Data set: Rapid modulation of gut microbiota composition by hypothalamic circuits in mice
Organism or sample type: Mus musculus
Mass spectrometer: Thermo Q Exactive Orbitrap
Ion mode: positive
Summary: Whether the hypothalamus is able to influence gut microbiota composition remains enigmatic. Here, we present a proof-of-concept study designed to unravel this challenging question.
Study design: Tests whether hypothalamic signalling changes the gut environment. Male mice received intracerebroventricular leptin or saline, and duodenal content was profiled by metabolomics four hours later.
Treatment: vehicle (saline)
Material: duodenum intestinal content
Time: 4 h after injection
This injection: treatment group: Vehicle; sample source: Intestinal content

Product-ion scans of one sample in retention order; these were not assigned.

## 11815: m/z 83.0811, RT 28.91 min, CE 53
{"MZ": [74.096, 61.029, 59.050, 53.998], "intensity": [100, 24, 23, 19]}

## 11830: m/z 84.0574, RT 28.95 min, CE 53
{"MZ": [56.050, 53.003, 51.956], "intensity": [100, 71, 24]}

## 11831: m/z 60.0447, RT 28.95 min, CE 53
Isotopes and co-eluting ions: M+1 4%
{"MZ": [60.081, 60.045], "intensity": [100, 18]}

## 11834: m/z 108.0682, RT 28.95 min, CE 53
{"MZ": [63.000, 60.176], "intensity": [100, 21]}

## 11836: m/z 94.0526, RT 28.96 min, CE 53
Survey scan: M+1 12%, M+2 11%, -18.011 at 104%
{"MZ": [53.026, 52.019, 73.893, 67.014, 67.042], "intensity": [100, 83, 77, 68, 64]}

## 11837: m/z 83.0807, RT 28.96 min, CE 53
{"MZ": [57.699], "intensity": [100]}

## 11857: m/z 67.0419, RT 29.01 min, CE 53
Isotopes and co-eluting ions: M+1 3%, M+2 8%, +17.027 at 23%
{"MZ": [67.042, 56.385, 52.176, 51.625], "intensity": [100, 63, 57, 51]}

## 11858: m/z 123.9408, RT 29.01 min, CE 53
{"MZ": [77.091, 81.053], "intensity": [100, 39]}

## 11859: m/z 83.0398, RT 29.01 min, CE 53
{"MZ": [74.096, 68.681, 51.631], "intensity": [100, 51, 49]}

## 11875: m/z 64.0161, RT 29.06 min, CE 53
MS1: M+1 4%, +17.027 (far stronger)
{"MZ": [64.019, 50.561], "intensity": [100, 39]}

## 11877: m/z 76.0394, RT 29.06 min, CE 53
{"MZ": [58.066, 56.690, 56.398, 51.976, 51.204, 50.689], "intensity": [100, 16, 14, 13, 13, 13]}

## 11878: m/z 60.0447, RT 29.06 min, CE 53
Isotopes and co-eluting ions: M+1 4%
{"MZ": [54.854, 53.564, 55.930, 55.497, 51.110, 51.583, 52.278, 54.154, 54.933, 54.099, 56.697, 50.232, 57.879, 55.881], "intensity": [100, 100, 99, 96, 87, 84, 84, 83, 81, 79, 78, 77, 76, 76]}

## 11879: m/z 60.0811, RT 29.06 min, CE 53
{"MZ": [60.081, 60.045], "intensity": [100, 22]}

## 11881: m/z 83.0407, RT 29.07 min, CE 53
{"MZ": [74.097, 61.029, 59.050, 57.070], "intensity": [100, 30, 23, 15]}

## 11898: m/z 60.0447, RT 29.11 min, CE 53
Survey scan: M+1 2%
{"MZ": [55.711, 53.073], "intensity": [100, 98]}

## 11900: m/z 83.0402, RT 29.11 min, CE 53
{"MZ": [62.206, 61.884, 52.631, 74.019, 53.323], "intensity": [100, 95, 95, 93, 84]}

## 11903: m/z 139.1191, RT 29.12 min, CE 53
{"MZ": [92.110, 121.040, 95.855], "intensity": [100, 50, 25]}

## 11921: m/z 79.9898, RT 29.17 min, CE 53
{"MZ": [76.055, 67.483, 53.022, 51.544, 51.421], "intensity": [100, 96, 94, 74, 72]}

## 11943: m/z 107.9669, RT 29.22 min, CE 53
{"MZ": [63.000, 92.003, 75.102, 74.947, 66.034], "intensity": [100, 28, 25, 22, 21]}

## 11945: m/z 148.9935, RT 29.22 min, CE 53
{"MZ": [146.356, 63.724, 111.481], "intensity": [100, 100, 93]}

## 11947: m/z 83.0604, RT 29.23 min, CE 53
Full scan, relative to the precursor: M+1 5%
{"MZ": [53.058], "intensity": [100]}

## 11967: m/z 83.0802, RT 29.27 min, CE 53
{"MZ": [71.873, 54.182, 56.648, 51.184, 53.513, 51.127, 62.499], "intensity": [100, 86, 81, 81, 80, 73, 68]}

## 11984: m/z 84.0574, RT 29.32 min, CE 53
{"MZ": [56.050, 53.003, 58.999, 67.960], "intensity": [100, 47, 23, 21]}

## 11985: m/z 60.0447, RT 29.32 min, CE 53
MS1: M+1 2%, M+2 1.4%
{"MZ": [60.081, 60.045, 58.961], "intensity": [100, 19, 1]}

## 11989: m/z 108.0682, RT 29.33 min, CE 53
{"MZ": [63.000, 72.081, 55.067], "intensity": [100, 63, 42]}

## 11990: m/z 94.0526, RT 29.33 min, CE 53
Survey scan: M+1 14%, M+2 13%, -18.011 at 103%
{"MZ": [52.019, 94.053, 68.968], "intensity": [100, 49, 44]}

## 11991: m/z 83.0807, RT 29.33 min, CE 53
{"MZ": [70.030, 66.096], "intensity": [100, 98]}

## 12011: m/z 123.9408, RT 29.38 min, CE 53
{"MZ": [77.091, 92.005, 80.049, 122.092, 75.949, 79.054, 58.896], "intensity": [100, 39, 33, 33, 28, 28, 26]}

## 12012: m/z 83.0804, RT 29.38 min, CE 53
{"MZ": [71.510, 56.891], "intensity": [100, 78]}

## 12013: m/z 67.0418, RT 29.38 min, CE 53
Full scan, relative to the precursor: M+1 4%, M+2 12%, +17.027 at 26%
{"MZ": [67.029, 66.034], "intensity": [100, 88]}

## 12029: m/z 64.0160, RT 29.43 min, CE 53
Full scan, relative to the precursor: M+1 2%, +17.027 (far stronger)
{"MZ": [64.019, 59.584], "intensity": [100, 38]}

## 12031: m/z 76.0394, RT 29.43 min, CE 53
{"MZ": [58.065, 59.863, 70.832, 61.351, 56.806], "intensity": [100, 25, 22, 22, 17]}

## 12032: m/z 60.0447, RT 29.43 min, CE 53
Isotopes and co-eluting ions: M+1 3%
{"MZ": [56.716, 58.274, 53.311], "intensity": [100, 94, 86]}

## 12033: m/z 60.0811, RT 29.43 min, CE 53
{"MZ": [60.081, 60.045], "intensity": [100, 16]}

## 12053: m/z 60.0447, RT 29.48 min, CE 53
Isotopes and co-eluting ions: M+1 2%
{"MZ": [56.584, 54.481], "intensity": [100, 85]}

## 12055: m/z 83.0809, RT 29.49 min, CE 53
{"MZ": [51.395, 65.674], "intensity": [100, 98]}

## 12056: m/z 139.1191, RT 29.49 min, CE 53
{"MZ": [92.002, 92.110, 121.040], "intensity": [100, 90, 64]}

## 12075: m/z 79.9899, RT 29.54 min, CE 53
{"MZ": [68.614, 73.219, 59.793, 69.958, 64.370, 69.030, 55.541, 52.419, 55.669], "intensity": [100, 98, 96, 90, 90, 90, 89, 87, 82]}

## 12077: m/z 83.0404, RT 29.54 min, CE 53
{"MZ": [59.988, 66.058, 61.966], "intensity": [100, 98, 90]}

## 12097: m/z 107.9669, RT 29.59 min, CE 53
{"MZ": [63.000, 92.003, 68.085], "intensity": [100, 92, 26]}

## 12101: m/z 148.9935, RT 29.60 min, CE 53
{"MZ": [92.003, 142.262, 64.435, 62.595, 94.186, 111.694, 74.947, 53.539, 81.916, 67.538], "intensity": [100, 98, 96, 89, 89, 85, 83, 81, 78, 73]}

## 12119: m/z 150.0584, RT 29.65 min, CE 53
{"MZ": [61.011, 56.050, 104.053, 68.987], "intensity": [100, 85, 67, 24]}

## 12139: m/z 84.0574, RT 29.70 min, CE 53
{"MZ": [56.050, 53.002, 64.040], "intensity": [100, 79, 50]}

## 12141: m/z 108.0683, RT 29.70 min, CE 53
{"MZ": [63.000, 67.042], "intensity": [100, 33]}

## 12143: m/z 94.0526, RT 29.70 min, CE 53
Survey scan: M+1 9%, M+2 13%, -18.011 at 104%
{"MZ": [52.019, 59.263], "intensity": [100, 45]}

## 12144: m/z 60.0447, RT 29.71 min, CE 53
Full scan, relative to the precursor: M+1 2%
{"MZ": [60.081, 60.045, 59.944], "intensity": [100, 9, 1]}

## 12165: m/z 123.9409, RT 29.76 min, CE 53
{"MZ": [77.091], "intensity": [100]}

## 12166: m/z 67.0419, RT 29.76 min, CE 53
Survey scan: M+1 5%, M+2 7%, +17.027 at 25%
{"MZ": [65.106, 67.042, 59.646], "intensity": [100, 95, 94]}

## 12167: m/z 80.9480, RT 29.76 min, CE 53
{"MZ": [54.034, 53.998], "intensity": [100, 51]}

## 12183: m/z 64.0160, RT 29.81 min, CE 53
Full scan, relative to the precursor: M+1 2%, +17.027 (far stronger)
{"MZ": [64.018, 59.146, 57.346, 61.017, 60.128], "intensity": [100, 35, 33, 31, 30]}

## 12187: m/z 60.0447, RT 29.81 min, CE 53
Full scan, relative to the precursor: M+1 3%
{"MZ": [54.168], "intensity": [100]}

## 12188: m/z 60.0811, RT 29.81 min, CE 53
{"MZ": [60.081, 60.045], "intensity": [100, 8]}

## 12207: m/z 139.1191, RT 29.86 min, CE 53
{"MZ": [92.110, 121.040, 98.060, 111.067, 81.092, 87.104], "intensity": [100, 74, 62, 34, 33, 32]}

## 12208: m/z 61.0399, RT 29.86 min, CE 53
{"MZ": [61.040, 51.094, 58.416, 53.776, 51.839], "intensity": [100, 12, 12, 11, 9]}

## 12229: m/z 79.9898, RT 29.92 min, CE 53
{"MZ": [78.472, 58.140, 58.143], "intensity": [100, 91, 88]}

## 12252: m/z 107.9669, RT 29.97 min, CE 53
{"MZ": [63.000, 72.081, 92.005], "intensity": [100, 54, 46]}

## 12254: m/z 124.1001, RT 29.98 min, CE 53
{"MZ": [77.091, 92.003, 82.081], "intensity": [100, 47, 33]}

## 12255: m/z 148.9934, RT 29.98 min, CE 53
{"MZ": [91.372, 100.145, 69.438, 56.137, 141.751, 89.896, 91.096, 53.735], "intensity": [100, 89, 88, 87, 85, 80, 76, 67]}

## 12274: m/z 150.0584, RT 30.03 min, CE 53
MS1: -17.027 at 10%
{"MZ": [56.050, 61.011, 104.053, 133.032], "intensity": [100, 90, 50, 25]}

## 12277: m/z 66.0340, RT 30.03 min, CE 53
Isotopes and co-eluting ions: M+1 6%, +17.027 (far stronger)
{"MZ": [66.034, 57.424, 59.784], "intensity": [100, 4, 4]}

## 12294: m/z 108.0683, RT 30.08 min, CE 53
{"MZ": [63.000, 72.081], "intensity": [100, 60]}

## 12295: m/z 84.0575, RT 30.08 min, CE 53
{"MZ": [56.050, 71.999], "intensity": [100, 33]}

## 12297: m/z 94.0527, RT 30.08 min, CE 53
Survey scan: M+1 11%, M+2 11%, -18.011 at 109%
{"MZ": [52.018, 76.618, 67.041], "intensity": [100, 86, 72]}

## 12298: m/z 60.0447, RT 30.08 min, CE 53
{"MZ": [60.081, 60.045], "intensity": [100, 7]}

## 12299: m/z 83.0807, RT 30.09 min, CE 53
{"MZ": [52.128, 55.619], "intensity": [100, 87]}

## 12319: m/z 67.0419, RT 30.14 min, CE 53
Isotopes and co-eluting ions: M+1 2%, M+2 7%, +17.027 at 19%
{"MZ": [50.549], "intensity": [100]}

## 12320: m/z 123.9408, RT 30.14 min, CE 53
{"MZ": [77.092, 79.054, 76.996, 104.881], "intensity": [100, 38, 29, 28]}

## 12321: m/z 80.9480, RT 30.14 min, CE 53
{"MZ": [54.034, 53.998, 61.945], "intensity": [100, 49, 2]}

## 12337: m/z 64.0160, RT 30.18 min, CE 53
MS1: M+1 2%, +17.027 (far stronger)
{"MZ": [64.018, 58.068, 60.940, 56.005], "intensity": [100, 44, 40, 35]}

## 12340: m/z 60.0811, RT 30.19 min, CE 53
{"MZ": [60.081, 60.045], "intensity": [100, 8]}

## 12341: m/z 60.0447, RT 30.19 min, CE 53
{"MZ": [54.185], "intensity": [100]}

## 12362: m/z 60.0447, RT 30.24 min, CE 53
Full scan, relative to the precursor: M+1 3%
{"MZ": [52.847, 58.331], "intensity": [100, 100]}

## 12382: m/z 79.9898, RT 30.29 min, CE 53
{"MZ": [65.927, 64.387, 73.064], "intensity": [100, 93, 86]}

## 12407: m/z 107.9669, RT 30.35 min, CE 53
{"MZ": [63.000, 52.059], "intensity": [100, 23]}

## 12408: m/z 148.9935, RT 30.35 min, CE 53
{"MZ": [92.005, 92.000, 110.100, 79.021], "intensity": [100, 59, 49, 41]}

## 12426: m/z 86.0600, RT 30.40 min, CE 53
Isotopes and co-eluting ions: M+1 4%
{"MZ": [86.060, 58.066], "intensity": [100, 28]}

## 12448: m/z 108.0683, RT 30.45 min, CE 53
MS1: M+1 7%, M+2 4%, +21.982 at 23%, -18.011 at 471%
{"MZ": [63.000, 56.602, 81.512, 95.283, 59.599, 64.515], "intensity": [100, 41, 41, 39, 39, 36]}

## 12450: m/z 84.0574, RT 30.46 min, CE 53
{"MZ": [56.050, 69.949, 56.904], "intensity": [100, 21, 18]}

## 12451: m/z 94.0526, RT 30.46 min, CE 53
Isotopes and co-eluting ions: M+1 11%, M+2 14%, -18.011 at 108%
{"MZ": [90.509, 61.838, 60.116], "intensity": [100, 94, 83]}

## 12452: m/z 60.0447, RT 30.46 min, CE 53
{"MZ": [60.081, 60.045], "intensity": [100, 8]}

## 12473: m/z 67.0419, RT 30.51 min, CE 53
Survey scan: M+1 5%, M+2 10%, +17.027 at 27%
{"MZ": [55.946, 56.108], "intensity": [100, 89]}

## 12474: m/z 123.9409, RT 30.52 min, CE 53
{"MZ": [77.091, 59.068, 103.133, 91.001, 72.033], "intensity": [100, 33, 30, 28, 26]}

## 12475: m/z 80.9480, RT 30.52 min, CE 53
{"MZ": [54.034, 53.998], "intensity": [100, 48]}

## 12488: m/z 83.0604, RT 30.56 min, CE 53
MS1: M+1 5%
{"MZ": [83.061, 74.664], "intensity": [100, 32]}

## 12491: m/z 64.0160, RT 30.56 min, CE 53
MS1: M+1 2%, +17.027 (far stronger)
{"MZ": [64.018], "intensity": [100]}

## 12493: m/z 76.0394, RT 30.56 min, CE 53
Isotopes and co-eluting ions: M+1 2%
{"MZ": [58.065, 54.866, 53.354, 62.439], "intensity": [100, 15, 15, 14]}

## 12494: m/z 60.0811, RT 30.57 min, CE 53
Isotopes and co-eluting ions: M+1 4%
{"MZ": [60.081, 60.045], "intensity": [100, 7]}

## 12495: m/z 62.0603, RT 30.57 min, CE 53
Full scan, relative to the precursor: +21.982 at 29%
{"MZ": [62.060, 52.992, 59.865, 53.065], "intensity": [100, 21, 21, 20]}

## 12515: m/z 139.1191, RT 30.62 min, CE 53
{"MZ": [121.040, 98.060, 92.110, 93.045, 97.893], "intensity": [100, 78, 59, 47, 25]}

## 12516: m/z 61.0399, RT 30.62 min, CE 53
{"MZ": [61.040, 53.972, 57.491, 58.733], "intensity": [100, 18, 16, 15]}

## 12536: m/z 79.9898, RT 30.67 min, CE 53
{"MZ": [59.861, 77.792, 60.751], "intensity": [100, 98, 94]}
